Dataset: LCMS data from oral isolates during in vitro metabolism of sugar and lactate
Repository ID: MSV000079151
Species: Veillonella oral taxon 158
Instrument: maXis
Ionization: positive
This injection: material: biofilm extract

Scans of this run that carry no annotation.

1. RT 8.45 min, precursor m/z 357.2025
149.063 / 13
158.925 / 12
184.072 / 11
195.001 / 11
202.985 / 13
236.982 / 11
299.160 / 13
306.150 / 11
309.163 / 11
311.705 / 12
337.108 / 15
337.173 / 11
355.280 / 12
357.206 / 100

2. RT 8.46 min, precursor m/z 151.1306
107.074 / 3
118.064 / 2
120.080 / 13
121.085 / 3
122.092 / 4
134.096 / 28
135.104 / 100
136.107 / 11
137.109 / 2
151.131 / 18

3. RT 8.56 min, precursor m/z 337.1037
97.102 / 8
156.945 / 7
171.118 / 9
173.095 / 9
184.921 / 8
189.162 / 11
223.030 / 8
236.970 / 11
248.990 / 8
261.086 / 8
270.976 / 9
275.123 / 9
295.211 / 8
337.104 / 100

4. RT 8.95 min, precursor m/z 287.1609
100.973 / 8
133.066 / 7
170.073 / 8
183.083 / 8
184.073 / 7
204.866 / 7
229.080 / 9
230.961 / 8
243.125 / 7
261.086 / 7
262.916 / 8
269.185 / 8
285.178 / 13
287.160 / 100

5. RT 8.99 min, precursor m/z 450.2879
136.933 / 6
139.105 / 7
140.994 / 9
301.163 / 9
339.935 / 6
340.893 / 7
372.915 / 7
406.230 / 15
406.430 / 7
406.988 / 7
409.196 / 6
412.233 / 7
428.175 / 7
450.290 / 100

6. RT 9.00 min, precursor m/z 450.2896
110.071 / 5
182.935 / 5
301.176 / 7
303.187 / 4
330.110 / 5
334.111 / 5
341.239 / 5
361.206 / 5
392.213 / 4
396.989 / 5
406.225 / 15
413.041 / 5
421.943 / 5
450.288 / 100

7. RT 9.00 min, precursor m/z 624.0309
289.939 / 3
351.957 / 3
353.957 / 2
393.968 / 6
413.977 / 3
415.968 / 3
455.987 / 2
475.992 / 3
477.988 / 4
540.007 / 11
541.005 / 3
558.017 / 5
622.030 / 100
624.027 / 3

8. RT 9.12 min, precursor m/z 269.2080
122.066 / 7
134.942 / 10
134.999 / 9
139.027 / 9
144.929 / 9
152.981 / 8
158.930 / 8
183.122 / 9
206.925 / 7
208.934 / 7
227.973 / 10
241.189 / 8
267.215 / 7
269.208 / 100

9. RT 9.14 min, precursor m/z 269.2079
97.098 / 9
97.968 / 10
114.928 / 11
143.090 / 11
149.029 / 10
154.941 / 16
167.050 / 9
167.140 / 9
168.995 / 10
184.076 / 10
227.142 / 11
233.116 / 12
240.096 / 10
269.209 / 100

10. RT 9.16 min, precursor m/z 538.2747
95.084 / 16
149.128 / 19
284.058 / 18
302.079 / 21
304.961 / 19
317.019 / 20
329.200 / 16
353.266 / 100
444.483 / 21
456.080 / 20
482.038 / 19
503.088 / 17
513.222 / 18
532.646 / 18

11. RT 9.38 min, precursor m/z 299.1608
187.199 / 7
187.959 / 8
197.134 / 9
214.914 / 7
224.927 / 9
230.970 / 7
240.233 / 7
256.753 / 9
258.275 / 22
266.985 / 8
275.051 / 9
281.188 / 8
297.194 / 10
299.162 / 100

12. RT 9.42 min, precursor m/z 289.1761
121.059 / 14
130.999 / 12
144.889 / 16
145.100 / 13
161.096 / 12
165.967 / 13
166.953 / 18
241.068 / 15
257.063 / 13
270.193 / 14
287.202 / 12
287.231 / 18
287.312 / 13
289.177 / 100

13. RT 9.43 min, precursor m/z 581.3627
111.055 / 12
151.150 / 8
191.033 / 10
287.146 / 8
305.006 / 12
307.943 / 10
411.276 / 9
453.775 / 9
511.106 / 8
543.017 / 11
546.315 / 10
578.069 / 12
579.323 / 9
581.365 / 100

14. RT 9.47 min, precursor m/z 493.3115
111.042 / 13
173.081 / 17
193.163 / 14
211.112 / 13
258.069 / 14
258.930 / 13
262.100 / 12
292.822 / 14
353.273 / 13
354.268 / 16
359.223 / 12
381.208 / 13
441.233 / 13
493.310 / 100

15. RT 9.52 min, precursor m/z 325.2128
123.119 / 9
130.999 / 8
167.146 / 9
189.921 / 9
207.980 / 8
234.931 / 7
262.932 / 13
273.130 / 7
284.286 / 9
285.173 / 7
285.285 / 13
289.241 / 7
323.196 / 13
325.213 / 100

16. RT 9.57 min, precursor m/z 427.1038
105.035 / 25
106.037 / 18
158.943 / 14
160.989 / 14
179.001 / 30
215.018 / 24
255.054 / 13
312.081 / 15
326.206 / 15
365.131 / 14
398.128 / 16
410.908 / 14
425.301 / 16
427.104 / 100

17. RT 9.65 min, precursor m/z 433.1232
169.057 / 12
190.050 / 15
208.859 / 13
254.894 / 15
262.087 / 16
262.890 / 13
282.009 / 12
365.135 / 100
366.136 / 12
379.430 / 14
394.925 / 12
396.882 / 17
412.305 / 13
431.265 / 14

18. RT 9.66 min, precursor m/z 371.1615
152.115 / 12
157.104 / 13
163.004 / 13
215.013 / 13
229.924 / 13
247.933 / 16
288.067 / 11
306.115 / 13
328.193 / 11
329.785 / 13
335.290 / 15
343.887 / 13
356.001 / 12
371.162 / 100

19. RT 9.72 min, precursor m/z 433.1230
106.039 / 10
155.078 / 12
157.102 / 11
182.991 / 12
188.918 / 10
273.893 / 10
301.103 / 12
319.298 / 10
338.860 / 11
365.136 / 100
366.136 / 25
367.145 / 9
382.452 / 11
431.090 / 11

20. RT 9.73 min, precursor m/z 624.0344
289.941 / 2
331.951 / 2
351.960 / 4
393.968 / 7
413.979 / 2
415.974 / 4
455.990 / 4
457.982 / 2
475.996 / 7
477.988 / 3
540.005 / 12
558.014 / 6
622.030 / 100
624.036 / 2

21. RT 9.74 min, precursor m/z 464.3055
105.033 / 14
166.994 / 14
265.870 / 16
266.192 / 13
288.970 / 12
295.303 / 13
310.042 / 12
317.150 / 12
338.051 / 13
383.921 / 14
390.406 / 15
442.184 / 13
451.040 / 15
464.305 / 100

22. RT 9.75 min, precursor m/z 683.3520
283.907 / 3
327.224 / 3
341.208 / 100
342.209 / 35
365.135 / 64
365.280 / 3
366.138 / 12
367.132 / 5
368.153 / 3
401.866 / 3
510.395 / 4
557.221 / 3
602.906 / 4
614.879 / 4

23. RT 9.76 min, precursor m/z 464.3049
175.033 / 12
202.994 / 15
215.092 / 14
291.911 / 15
310.007 / 13
338.041 / 12
345.206 / 12
377.967 / 15
383.153 / 20
419.172 / 22
426.045 / 16
426.953 / 14
435.268 / 21
464.305 / 100

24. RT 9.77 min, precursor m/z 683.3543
165.137 / 9
243.100 / 8
271.983 / 9
336.925 / 9
341.205 / 100
342.206 / 16
344.219 / 9
365.136 / 85
366.138 / 9
385.284 / 10
501.777 / 9
565.491 / 10
614.913 / 12
639.786 / 10

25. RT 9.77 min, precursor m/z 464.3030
215.904 / 11
270.103 / 11
329.196 / 12
388.694 / 14
402.197 / 11
412.027 / 13
414.349 / 12
419.242 / 11
420.233 / 12
422.159 / 12
426.180 / 12
437.189 / 12
462.260 / 12
464.306 / 100

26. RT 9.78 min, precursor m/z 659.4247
309.072 / 8
327.192 / 7
341.208 / 100
342.208 / 28
343.227 / 9
357.189 / 8
370.912 / 8
371.218 / 8
419.004 / 7
503.937 / 7
555.498 / 9
557.968 / 7
610.760 / 11
616.185 / 7

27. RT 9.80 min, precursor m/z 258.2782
122.066 / 10
130.963 / 11
145.124 / 10
153.131 / 11
161.123 / 9
168.060 / 11
170.952 / 12
189.044 / 9
191.019 / 11
199.125 / 14
231.972 / 11
240.262 / 14
256.296 / 13
258.278 / 100

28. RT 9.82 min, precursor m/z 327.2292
118.916 / 4
154.115 / 7
154.944 / 4
183.921 / 7
200.954 / 5
219.115 / 4
228.975 / 5
258.117 / 5
264.260 / 5
266.900 / 4
285.284 / 6
302.135 / 5
325.213 / 30
327.229 / 100

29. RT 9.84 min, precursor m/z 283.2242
147.118 / 17
197.127 / 15
198.911 / 15
217.084 / 15
219.218 / 15
220.003 / 15
232.928 / 13
235.148 / 15
241.102 / 14
249.097 / 17
263.232 / 12
266.164 / 14
281.181 / 12
283.221 / 100

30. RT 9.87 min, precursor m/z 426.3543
146.002 / 13
155.016 / 16
177.952 / 10
193.960 / 11
283.184 / 12
293.944 / 10
295.872 / 11
317.207 / 10
333.893 / 12
356.212 / 10
399.185 / 14
402.249 / 12
424.280 / 14
426.357 / 100
